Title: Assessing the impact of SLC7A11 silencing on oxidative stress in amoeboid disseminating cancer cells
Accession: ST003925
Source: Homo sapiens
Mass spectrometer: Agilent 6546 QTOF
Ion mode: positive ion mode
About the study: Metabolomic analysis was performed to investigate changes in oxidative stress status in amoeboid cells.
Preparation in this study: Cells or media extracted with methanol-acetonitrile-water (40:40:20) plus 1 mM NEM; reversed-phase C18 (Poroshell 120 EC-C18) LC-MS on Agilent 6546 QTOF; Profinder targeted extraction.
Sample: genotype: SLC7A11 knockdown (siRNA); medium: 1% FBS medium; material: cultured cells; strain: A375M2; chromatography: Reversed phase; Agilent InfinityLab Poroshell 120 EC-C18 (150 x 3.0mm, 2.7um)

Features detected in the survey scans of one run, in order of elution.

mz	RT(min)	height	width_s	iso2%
103.054	5.50	1.2e4	28	-
109.064	5.50	1.0e4	32	-
107.048	5.52	1.6e4	30	-
166.057	5.52	1.1e4	23	-
183.083	5.55	6.7e3	25	-
124.047	5.57	1.6e4	31	-
414.839	5.57	7.9e3	136	-
165.062	5.58	8.2e3	39	-
396.896	5.60	8.6e3	15	-
123.054	5.62	2.5e4	47	-
255.107	5.62	8.3e3	6	-
302.891	5.63	7.1e3	136	-
196.916	5.65	1.2e4	50	-
271.211	5.68	2.6e4	17	-
224.885	5.70	6.3e3	34	-
604.790	5.72	1.1e4	144	-
252.070	5.72	5.7e3	9	-
251.080	5.72	5.4e3	15	-
295.032	5.74	2.6e4	14	8
140.949	5.74	1.2e4	143	-
486.959	5.74	8.3e3	18	-
464.978	5.75	1.9e4	17	-
152.037	5.75	1.2e4	16	-
129.138	5.75	6.7e3	36	-
301.169	5.75	6.0e3	14	-
449.002	5.77	6.7e3	16	-
273.038	5.79	1.6e4	17	-
117.931	5.82	1.1e4	95	-
410.816	5.82	7.5e3	124	-
394.850	5.84	6.7e3	109	-
450.809	5.85	8.5e3	134	-
304.886	5.85	5.6e3	36	-
198.940	5.87	2.8e4	147	-
282.892	5.89	6.2e3	74	-
626.769	5.92	7.2e3	127	-
396.898	5.92	6.6e3	10	-
298.869	5.94	1.4e4	93	-
664.113	5.99	1.2e4	35	-
363.091	5.99	6.5e3	13	-
396.889	6.00	7.5e3	38	-
414.996	6.05	1.1e4	10	-
158.968	6.05	7.7e3	183	-
245.049	6.05	6.6e3	10	-
436.978	6.05	5.7e3	10	-
223.068	6.07	2.8e4	13	-
201.086	6.07	2.6e4	11	-
566.843	6.07	1.4e4	158	-
406.943	6.07	1.2e4	12	-
215.015	6.07	1.0e4	12	-
118.946	6.07	6.6e3	81	-
127.058	6.09	1.1e4	15	-
200.937	6.09	5.8e3	130	-
255.107	6.12	1.6e4	6	-
176.979	6.17	7.3e3	110	-
218.910	6.17	6.8e3	109	-
278.905	6.19	6.0e3	47	-
226.128	6.22	6.0e3	14	-
214.927	6.29	1.7e4	55	-
295.119	6.29	7.0e3	15	-
396.893	6.30	7.6e3	16	-
110.008	6.34	7.2e3	79	-
743.889	6.34	5.4e3	25	-
252.143	6.35	9.1e3	97	-
372.870	6.37	1.1e4	154	-
332.943	6.39	7.9e3	27	-
343.959	6.42	1.1e4	11	-
129.102	6.44	1.3e4	16	-
281.135	6.44	7.1e3	8	-
102.942	6.44	6.7e3	78	-
215.102	6.45	6.8e3	21	-
567.929	6.47	9.9e3	37	-
237.083	6.47	9.5e3	48	-
743.891	6.52	7.1e3	31	-
370.890	6.52	5.4e3	20	-
545.947	6.55	1.7e4	49	-
216.896	6.57	6.0e3	39	-
376.904	6.57	5.7e3	29	-
396.885	6.59	7.8e3	17	-
246.933	6.60	1.3e4	152	-
721.911	6.60	6.9e3	45	-
529.982	6.67	1.3e4	40	-
396.258	6.69	2.4e4	5	-
123.055	6.69	1.6e4	4	-
112.050	6.69	1.3e4	6	-
465.205	6.69	1.1e4	4	-
664.113	6.69	9.6e3	4	-
271.126	6.69	8.6e3	6	-
150.055	6.69	6.9e3	6	-
127.072	6.69	6.3e3	70	-
266.110	6.69	6.3e3	7	-
257.102	6.69	5.6e3	15	-
226.068	6.69	5.6e3	6	-
144.065	6.70	7.3e3	41	-
231.097	6.72	2.3e4	8	-
253.078	6.72	1.8e4	9	-
250.036	6.72	5.4e3	7	-
445.006	6.74	8.9e3	6	-
167.080	6.74	6.2e3	16	-
157.096	6.74	5.7e3	11	-
211.095	6.74	5.4e3	10	-
124.075	6.75	2.0e4	5	-
181.105	6.75	7.6e3	15	-
210.104	6.75	7.0e3	27	-
106.064	6.75	5.5e3	4	-
154.083	6.75	5.5e3	11	-
367.993	6.77	1.2e4	10	-
138.065	6.77	8.6e3	5	-
157.068	6.77	6.1e3	26	-
346.011	6.79	2.9e4	10	-
274.127	6.79	7.8e3	25	-
226.127	6.80	1.5e4	27	-
216.053	6.80	7.9e3	9	-
257.122	6.82	6.2e3	6	-
424.100	6.84	9.6e3	7	-
214.154	6.85	1.6e4	5	-
241.116	6.85	8.3e3	7	-
176.979	6.85	5.4e3	18	-
115.122	6.87	8.6e3	5	-
134.099	6.89	8.7e3	8	-
116.088	6.89	8.6e3	8	-
109.050	6.89	6.9e3	7	-
535.986	6.90	2.6e4	5	-
156.075	6.90	2.0e4	14	-
360.023	6.90	1.5e4	5	-
119.035	6.90	1.5e4	7	-
194.044	6.90	1.4e4	5	-
366.039	6.90	1.3e4	6	-
304.065	6.90	1.2e4	5	-
557.966	6.90	1.1e4	5	-
102.054	6.90	1.1e4	6	-
258.060	6.90	9.6e3	5	-
212.054	6.90	8.8e3	4	-
276.070	6.90	6.8e3	5	-
573.933	6.90	6.4e3	6	-
286.054	6.90	6.0e3	5	-
733.926	6.90	5.7e3	6	-
749.894	6.90	5.6e3	6	-
164.081	6.90	5.5e3	9	-
348.121	6.92	2.9e4	12	-
322.075	6.92	2.5e4	7	-
162.065	6.92	1.4e4	9	-
258.115	6.92	1.0e4	12	-
542.001	6.92	8.4e3	5	-
711.948	6.92	7.4e3	6	-
435.207	6.92	7.1e3	8	-
370.102	6.92	6.9e3	18	-
520.009	6.92	6.0e3	6	-
503.149	6.92	5.9e3	4	-
453.169	6.92	5.8e3	9	-
148.060	6.94	7.5e3	6	-
107.049	6.95	2.1e4	5	-
105.044	6.95	1.9e4	5	-
118.064	6.95	1.7e4	5	-
395.990	6.95	1.6e4	4	-
103.054	6.95	1.6e4	5	-
137.059	6.95	1.4e4	8	-
305.096	6.95	1.3e4	5	-
204.062	6.95	1.1e4	5	-
332.943	6.95	7.0e3	9	-
457.188	6.95	7.0e3	8	-
156.980	6.95	6.0e3	7	-
117.057	6.95	5.8e3	6	-
110.975	6.97	9.1e3	11	-
394.851	6.99	6.6e3	59	-
308.064	6.99	5.6e3	10	-
367.992	7.00	1.7e4	18	-
508.003	7.00	1.7e4	57	-
330.034	7.00	1.1e4	9	-
301.142	7.00	1.0e4	7	-
154.083	7.00	9.8e3	8	-
529.998	7.00	6.8e3	9	-
632.787	7.00	6.5e3	171	-
543.955	7.00	6.4e3	10	-
499.085	7.00	6.2e3	8	-
477.105	7.00	6.0e3	7	-
316.086	7.02	2.8e4	6	-
310.076	7.02	2.7e4	7	-
508.013	7.02	1.9e4	10	-
277.078	7.02	1.9e4	11	-
343.232	7.02	1.7e4	4	-
565.220	7.02	1.6e4	5	-
276.094	7.02	1.1e4	7	-
254.185	7.02	1.0e4	6	-
683.975	7.02	8.7e3	6	-
441.163	7.02	8.5e3	6	-
254.112	7.02	8.3e3	24	-
523.980	7.02	7.9e3	7	-
470.055	7.02	7.9e3	7	-
249.054	7.02	7.9e3	5	-
492.047	7.02	7.6e3	6	-
705.959	7.02	7.5e3	7	-
581.185	7.02	7.4e3	4	-
256.111	7.02	6.8e3	29	-
170.048	7.02	6.7e3	6	-
200.075	7.02	6.6e3	10	-
699.942	7.02	6.5e3	8	-
250.101	7.02	5.5e3	6	-
383.960	7.02	5.4e3	10	-
216.053	7.04	1.3e4	9	-
199.070	7.04	1.1e4	10	-
